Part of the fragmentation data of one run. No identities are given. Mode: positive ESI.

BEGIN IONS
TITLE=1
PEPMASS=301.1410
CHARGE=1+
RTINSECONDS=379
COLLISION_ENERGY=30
218.9769 1
301.1417 100
END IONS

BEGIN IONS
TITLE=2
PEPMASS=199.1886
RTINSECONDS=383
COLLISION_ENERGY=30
74.0965 2
100.0756 1
199.1886 100
END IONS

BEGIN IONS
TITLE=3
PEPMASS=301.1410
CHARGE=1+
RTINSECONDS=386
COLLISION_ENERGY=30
217.8779 1
301.1415 100
END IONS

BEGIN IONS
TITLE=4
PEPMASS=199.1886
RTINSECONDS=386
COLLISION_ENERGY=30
74.0965 2
100.0757 1
199.1886 100
END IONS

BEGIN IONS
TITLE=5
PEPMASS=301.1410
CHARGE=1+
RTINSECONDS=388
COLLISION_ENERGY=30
301.1414 100
END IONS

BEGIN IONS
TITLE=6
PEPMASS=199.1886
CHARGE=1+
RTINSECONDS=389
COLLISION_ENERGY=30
74.0965 2
100.0754 1
199.1886 100
END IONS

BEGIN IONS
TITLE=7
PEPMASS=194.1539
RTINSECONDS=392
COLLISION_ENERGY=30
98.0599 2
135.0440 4
194.1539 100
END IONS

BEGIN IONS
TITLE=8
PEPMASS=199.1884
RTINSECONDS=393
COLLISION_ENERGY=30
74.0965 2
199.1886 100
END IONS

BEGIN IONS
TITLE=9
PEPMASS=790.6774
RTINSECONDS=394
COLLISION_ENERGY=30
86.0964 9
124.9998 4
184.0732 100
185.0766 10
186.0775 7
END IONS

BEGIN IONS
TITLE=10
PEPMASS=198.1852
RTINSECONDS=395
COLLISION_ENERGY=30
83.0856 1
198.1853 100
END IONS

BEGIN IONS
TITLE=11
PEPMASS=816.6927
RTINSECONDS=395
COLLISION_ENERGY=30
86.0964 10
124.9998 5
184.0733 100
185.0767 10
186.0776 7
END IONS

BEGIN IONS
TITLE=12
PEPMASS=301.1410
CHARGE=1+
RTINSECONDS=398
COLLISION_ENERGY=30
218.9729 1
301.1415 100
END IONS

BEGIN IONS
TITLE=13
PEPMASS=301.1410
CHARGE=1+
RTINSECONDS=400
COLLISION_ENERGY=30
218.9718 1
301.1414 100
END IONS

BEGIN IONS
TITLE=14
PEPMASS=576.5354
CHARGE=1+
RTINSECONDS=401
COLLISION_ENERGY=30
162.2977 7
212.5742 100
279.7949 8
304.2155 16
321.4898 8
396.3258 9
END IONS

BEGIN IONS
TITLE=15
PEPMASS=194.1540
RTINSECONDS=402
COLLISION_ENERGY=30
98.0599 1
104.0703 1
135.0440 3
194.1538 100
END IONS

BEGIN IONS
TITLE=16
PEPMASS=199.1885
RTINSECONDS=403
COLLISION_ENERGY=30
74.0964 2
100.0756 1
199.1887 100
END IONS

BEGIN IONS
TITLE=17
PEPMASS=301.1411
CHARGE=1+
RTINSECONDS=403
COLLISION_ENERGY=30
218.9680 1
301.1414 100
END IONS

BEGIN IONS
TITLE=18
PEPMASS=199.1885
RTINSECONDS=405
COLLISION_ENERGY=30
74.0965 2
100.0758 1
199.1886 100
END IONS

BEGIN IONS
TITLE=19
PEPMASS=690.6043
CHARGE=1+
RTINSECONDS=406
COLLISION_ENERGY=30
79.0549 42
109.1008 72
117.9269 60
218.9899 100
410.2918 53
615.5288 47
END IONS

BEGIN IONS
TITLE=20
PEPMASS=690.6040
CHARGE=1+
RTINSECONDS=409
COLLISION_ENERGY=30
74.9309 49
81.0700 66
83.0850 55
95.0852 76
107.0853 54
204.0860 49
304.2251 69
341.3047 100
342.3088 92
343.3116 95
387.2917 50
589.7402 45
590.1005 52
655.5571 55
END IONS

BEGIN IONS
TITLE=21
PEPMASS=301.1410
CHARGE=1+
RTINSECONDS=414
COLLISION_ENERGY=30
217.8949 1
301.1414 100
END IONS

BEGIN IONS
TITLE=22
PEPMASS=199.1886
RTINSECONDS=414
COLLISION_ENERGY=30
74.0965 2
100.0757 1
199.1887 100
END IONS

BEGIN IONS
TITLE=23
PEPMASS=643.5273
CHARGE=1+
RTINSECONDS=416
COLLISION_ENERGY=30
160.8726 1
160.8886 1
214.1559 1
337.2712 1
341.3032 1
359.2536 1
643.5218 100
END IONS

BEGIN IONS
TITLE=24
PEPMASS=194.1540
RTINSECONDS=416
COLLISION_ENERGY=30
98.0599 1
104.0705 1
135.0439 4
194.1538 100
END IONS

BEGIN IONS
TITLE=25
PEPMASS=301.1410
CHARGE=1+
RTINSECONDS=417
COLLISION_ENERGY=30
215.7767 1
301.1411 100
END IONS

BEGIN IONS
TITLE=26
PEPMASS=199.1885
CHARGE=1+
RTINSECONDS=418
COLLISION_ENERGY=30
74.0963 2
80.9478 1
100.0755 1
199.1886 100
END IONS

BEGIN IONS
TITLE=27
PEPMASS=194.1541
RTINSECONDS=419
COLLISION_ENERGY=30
98.0600 1
104.0703 1
135.0438 3
194.1539 100
END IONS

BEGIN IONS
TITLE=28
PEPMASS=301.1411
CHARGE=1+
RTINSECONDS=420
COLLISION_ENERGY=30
214.0034 3
301.1412 100
END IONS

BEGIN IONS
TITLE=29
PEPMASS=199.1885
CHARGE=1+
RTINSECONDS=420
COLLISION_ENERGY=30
74.0964 2
80.9480 1
82.9449 1
100.0757 1
199.1886 100
END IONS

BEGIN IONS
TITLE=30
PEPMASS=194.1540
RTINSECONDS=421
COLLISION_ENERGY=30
98.0597 1
104.0705 1
135.0439 4
194.1538 100
END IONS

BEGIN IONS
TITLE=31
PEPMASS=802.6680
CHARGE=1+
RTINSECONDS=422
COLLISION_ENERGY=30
86.0964 8
124.9997 4
184.0732 100
802.6727 7
END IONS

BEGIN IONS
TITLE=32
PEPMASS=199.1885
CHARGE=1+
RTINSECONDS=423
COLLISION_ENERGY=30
74.0965 2
80.9479 2
82.9448 1
100.0755 1
199.1886 100
END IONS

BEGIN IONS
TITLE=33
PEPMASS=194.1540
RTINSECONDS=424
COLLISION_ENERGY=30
98.0602 1
135.0439 4
194.1539 100
END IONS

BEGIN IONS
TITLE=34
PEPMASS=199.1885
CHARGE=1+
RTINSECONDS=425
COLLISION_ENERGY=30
74.0965 2
80.9479 1
82.9451 1
100.0756 1
199.1886 100
END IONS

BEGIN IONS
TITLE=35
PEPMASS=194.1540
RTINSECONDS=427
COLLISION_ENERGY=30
98.0601 1
135.0440 4
194.1538 100
END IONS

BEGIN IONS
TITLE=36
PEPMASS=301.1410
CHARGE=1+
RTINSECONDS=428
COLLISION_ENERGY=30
301.1412 100
END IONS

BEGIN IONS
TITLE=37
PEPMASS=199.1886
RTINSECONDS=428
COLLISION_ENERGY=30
74.0965 2
80.9477 1
100.0756 1
199.1885 100
END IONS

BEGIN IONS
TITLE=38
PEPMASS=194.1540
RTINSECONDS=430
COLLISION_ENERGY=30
98.0601 1
104.0703 1
135.0441 4
194.1538 100
END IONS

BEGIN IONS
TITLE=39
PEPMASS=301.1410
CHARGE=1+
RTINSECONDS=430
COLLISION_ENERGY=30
215.7752 2
301.1412 100
END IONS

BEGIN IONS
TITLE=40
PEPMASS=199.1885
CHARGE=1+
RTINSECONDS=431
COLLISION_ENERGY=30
74.0964 2
100.0754 1
199.1886 100
END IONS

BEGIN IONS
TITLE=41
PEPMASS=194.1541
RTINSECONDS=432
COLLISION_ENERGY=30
98.0600 1
104.0709 1
135.0441 4
194.1539 100
END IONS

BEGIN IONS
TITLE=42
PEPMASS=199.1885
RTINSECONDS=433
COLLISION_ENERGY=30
74.0965 2
100.0756 1
199.1887 100
END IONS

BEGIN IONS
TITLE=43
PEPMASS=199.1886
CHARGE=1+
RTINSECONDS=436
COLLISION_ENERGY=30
74.0964 2
199.1886 100
END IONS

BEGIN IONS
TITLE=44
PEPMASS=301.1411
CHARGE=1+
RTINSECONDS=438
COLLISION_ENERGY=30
301.1412 100
END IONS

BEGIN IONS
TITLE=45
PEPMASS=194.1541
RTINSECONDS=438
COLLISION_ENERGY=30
98.0599 1
135.0438 4
194.1538 100
END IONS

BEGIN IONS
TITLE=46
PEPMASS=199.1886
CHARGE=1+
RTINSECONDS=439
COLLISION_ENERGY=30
74.0964 2
80.9480 2
100.0759 1
199.1887 100
END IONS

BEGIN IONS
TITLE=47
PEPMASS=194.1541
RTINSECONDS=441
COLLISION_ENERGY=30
98.0598 1
104.0704 1
135.0437 4
194.1539 100
END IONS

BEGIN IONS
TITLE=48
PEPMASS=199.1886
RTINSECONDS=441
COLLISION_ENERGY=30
74.0964 2
100.0757 1
199.1886 100
END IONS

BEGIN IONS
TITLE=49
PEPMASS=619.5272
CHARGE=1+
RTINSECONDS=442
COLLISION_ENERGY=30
154.8736 1
619.5267 100
END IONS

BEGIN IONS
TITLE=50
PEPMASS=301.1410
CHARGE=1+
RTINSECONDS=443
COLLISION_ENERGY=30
301.1419 100
END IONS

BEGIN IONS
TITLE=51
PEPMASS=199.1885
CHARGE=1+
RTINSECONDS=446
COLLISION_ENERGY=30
74.0964 2
100.0756 1
199.1886 100
END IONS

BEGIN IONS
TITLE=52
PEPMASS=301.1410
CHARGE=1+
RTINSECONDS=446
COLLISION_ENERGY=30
301.1414 100
END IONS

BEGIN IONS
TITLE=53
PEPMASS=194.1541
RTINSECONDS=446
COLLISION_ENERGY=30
98.0602 1
135.0440 3
194.1539 100
END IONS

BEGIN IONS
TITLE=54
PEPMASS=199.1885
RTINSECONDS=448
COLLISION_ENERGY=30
74.0964 2
83.0857 1
100.0757 1
199.1886 100
END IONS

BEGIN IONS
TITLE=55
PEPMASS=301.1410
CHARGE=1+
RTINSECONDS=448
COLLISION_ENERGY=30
301.1414 100
END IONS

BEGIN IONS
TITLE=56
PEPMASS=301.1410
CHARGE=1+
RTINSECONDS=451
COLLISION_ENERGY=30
218.9917 1
301.1413 100
END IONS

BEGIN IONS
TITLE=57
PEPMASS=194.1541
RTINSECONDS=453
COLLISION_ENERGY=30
84.0445 1
98.0602 1
135.0440 4
194.1538 100
END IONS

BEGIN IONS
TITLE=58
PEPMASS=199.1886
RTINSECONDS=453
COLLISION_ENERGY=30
74.0965 2
80.9480 2
82.9448 1
100.0753 1
199.1886 100
END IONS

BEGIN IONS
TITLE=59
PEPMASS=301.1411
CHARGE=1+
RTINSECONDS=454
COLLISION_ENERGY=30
245.0787 1
301.1412 100
END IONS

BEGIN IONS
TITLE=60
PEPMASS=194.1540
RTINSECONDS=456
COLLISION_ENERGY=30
98.0604 1
135.0441 4
194.1538 100
END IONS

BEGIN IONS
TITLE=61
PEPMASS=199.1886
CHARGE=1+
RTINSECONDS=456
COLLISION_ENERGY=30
74.0965 2
80.9478 2
82.9449 1
100.0755 1
199.1887 100
END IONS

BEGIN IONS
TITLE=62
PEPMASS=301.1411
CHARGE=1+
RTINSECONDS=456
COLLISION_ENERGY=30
245.0780 1
301.1413 100
END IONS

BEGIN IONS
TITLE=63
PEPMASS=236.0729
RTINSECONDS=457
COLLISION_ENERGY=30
95.0491 4
104.0706 100
133.1044 7
135.0835 13
141.0000 16
143.0908 3
156.0386 4
171.1202 24
218.9975 7
219.0479 55
236.0693 4
END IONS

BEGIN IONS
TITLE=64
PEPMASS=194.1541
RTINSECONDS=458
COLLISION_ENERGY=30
98.0599 1
135.0441 4
194.1539 100
END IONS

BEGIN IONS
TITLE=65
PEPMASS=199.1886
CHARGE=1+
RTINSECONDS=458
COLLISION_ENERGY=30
74.0964 2
80.9478 2
82.9448 1
100.0754 1
199.1886 100
END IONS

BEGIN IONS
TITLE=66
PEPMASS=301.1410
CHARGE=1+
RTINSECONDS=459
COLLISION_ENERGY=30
301.1411 100
END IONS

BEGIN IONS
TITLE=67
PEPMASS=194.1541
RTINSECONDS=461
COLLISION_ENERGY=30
98.0598 1
135.0440 4
194.1539 100
END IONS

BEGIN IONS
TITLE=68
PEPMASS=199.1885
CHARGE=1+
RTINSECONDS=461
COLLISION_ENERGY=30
74.0964 2
80.9480 2
82.9448 1
100.0757 1
199.1887 100
END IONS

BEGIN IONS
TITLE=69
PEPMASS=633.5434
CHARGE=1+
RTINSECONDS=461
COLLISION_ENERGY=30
218.9908 1
267.2891 1
391.3222 2
393.3389 1
633.5424 100
END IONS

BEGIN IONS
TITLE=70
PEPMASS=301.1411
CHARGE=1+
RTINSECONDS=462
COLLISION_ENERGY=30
177.8270 1
301.1413 100
END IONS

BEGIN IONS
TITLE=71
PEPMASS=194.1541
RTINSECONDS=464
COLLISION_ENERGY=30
98.0602 1
104.0706 1
135.0440 3
194.1539 100
END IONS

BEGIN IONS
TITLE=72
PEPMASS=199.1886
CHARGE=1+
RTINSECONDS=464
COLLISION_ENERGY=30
74.0964 2
80.9478 2
82.9448 1
100.0757 1
119.0855 1
143.0847 1
157.1011 3
171.1162 2
184.1248 1
199.1886 100
END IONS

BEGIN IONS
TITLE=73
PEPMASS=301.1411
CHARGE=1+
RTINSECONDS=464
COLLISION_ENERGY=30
301.1412 100
END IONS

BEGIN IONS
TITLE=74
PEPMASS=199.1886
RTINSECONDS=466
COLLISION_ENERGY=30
74.0965 2
80.9478 2
82.9448 1
100.0757 1
143.0856 1
157.1010 3
171.1171 1
184.1247 1
199.1886 100
END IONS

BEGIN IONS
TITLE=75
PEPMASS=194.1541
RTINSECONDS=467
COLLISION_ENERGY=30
98.0602 1
135.0438 4
194.1539 100
END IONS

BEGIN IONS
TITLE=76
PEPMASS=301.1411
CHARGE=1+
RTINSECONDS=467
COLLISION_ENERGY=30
301.1411 100
END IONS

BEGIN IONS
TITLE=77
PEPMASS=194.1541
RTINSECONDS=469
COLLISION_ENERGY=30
98.0603 1
135.0441 3
194.1539 100
END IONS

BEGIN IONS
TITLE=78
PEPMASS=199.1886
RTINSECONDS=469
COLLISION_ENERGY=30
74.0965 2
80.9479 2
82.9449 1
157.1018 1
199.1887 100
END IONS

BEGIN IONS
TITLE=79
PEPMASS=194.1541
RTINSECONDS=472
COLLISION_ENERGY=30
98.0599 1
135.0438 4
194.1539 100
END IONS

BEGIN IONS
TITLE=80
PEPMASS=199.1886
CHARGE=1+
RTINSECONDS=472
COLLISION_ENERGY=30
74.0963 2
80.9478 2
82.9452 1
83.0852 1
84.0888 1
199.1886 100
END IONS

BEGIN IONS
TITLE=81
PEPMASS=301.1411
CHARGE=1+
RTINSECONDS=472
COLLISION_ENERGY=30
301.1411 100
END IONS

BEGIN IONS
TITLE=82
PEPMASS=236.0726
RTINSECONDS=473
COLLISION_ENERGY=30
104.0706 100
118.0681 5
133.1043 7
135.0836 7
141.0008 13
171.1201 19
205.9658 4
219.0473 47
236.0710 7
END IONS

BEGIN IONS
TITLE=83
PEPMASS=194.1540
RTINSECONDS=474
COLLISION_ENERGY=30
98.0599 1
135.0439 3
194.1538 100
END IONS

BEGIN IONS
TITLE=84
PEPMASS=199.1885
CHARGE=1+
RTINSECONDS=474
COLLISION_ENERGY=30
74.0964 2
80.9480 3
82.9448 1
100.0754 1
199.1887 100
END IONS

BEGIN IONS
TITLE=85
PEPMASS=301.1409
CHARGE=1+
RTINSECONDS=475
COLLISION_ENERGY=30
301.1412 100
END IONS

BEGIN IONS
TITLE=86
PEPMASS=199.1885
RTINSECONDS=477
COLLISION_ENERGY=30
74.0965 2
80.9478 3
82.9447 1
100.0755 1
199.1886 100
END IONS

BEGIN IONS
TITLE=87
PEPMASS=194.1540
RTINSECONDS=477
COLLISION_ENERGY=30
98.0600 1
135.0439 3
194.1538 100
END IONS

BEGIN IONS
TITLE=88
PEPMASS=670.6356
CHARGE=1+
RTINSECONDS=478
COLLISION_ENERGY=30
116.9332 51
218.9914 100
251.7587 53
486.7563 57
523.1895 54
566.3842 58
566.4915 61
643.9460 51
END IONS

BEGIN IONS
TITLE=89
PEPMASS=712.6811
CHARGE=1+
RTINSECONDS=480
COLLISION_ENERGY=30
71.0856 11
88.0758 2
88.1121 100
END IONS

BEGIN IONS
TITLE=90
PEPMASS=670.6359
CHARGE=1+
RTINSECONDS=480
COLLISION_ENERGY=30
84.0326 11
97.1014 13
213.8879 100
397.3290 19
635.5876 19
END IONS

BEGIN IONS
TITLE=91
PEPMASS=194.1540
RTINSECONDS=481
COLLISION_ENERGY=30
98.0600 2
104.0706 1
135.0438 3
194.1538 100
END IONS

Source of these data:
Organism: Homo sapiens
MS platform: Thermo Q Exactive HF hybrid Orbitrap
Time: 12 days
Material: iPSC-derived cardiomyocytes
Mass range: lowmz
Treatment: fatty acid supplementation
Genotype: HADHA mutant
Method: reversed phase C18, positive mode
Dataset: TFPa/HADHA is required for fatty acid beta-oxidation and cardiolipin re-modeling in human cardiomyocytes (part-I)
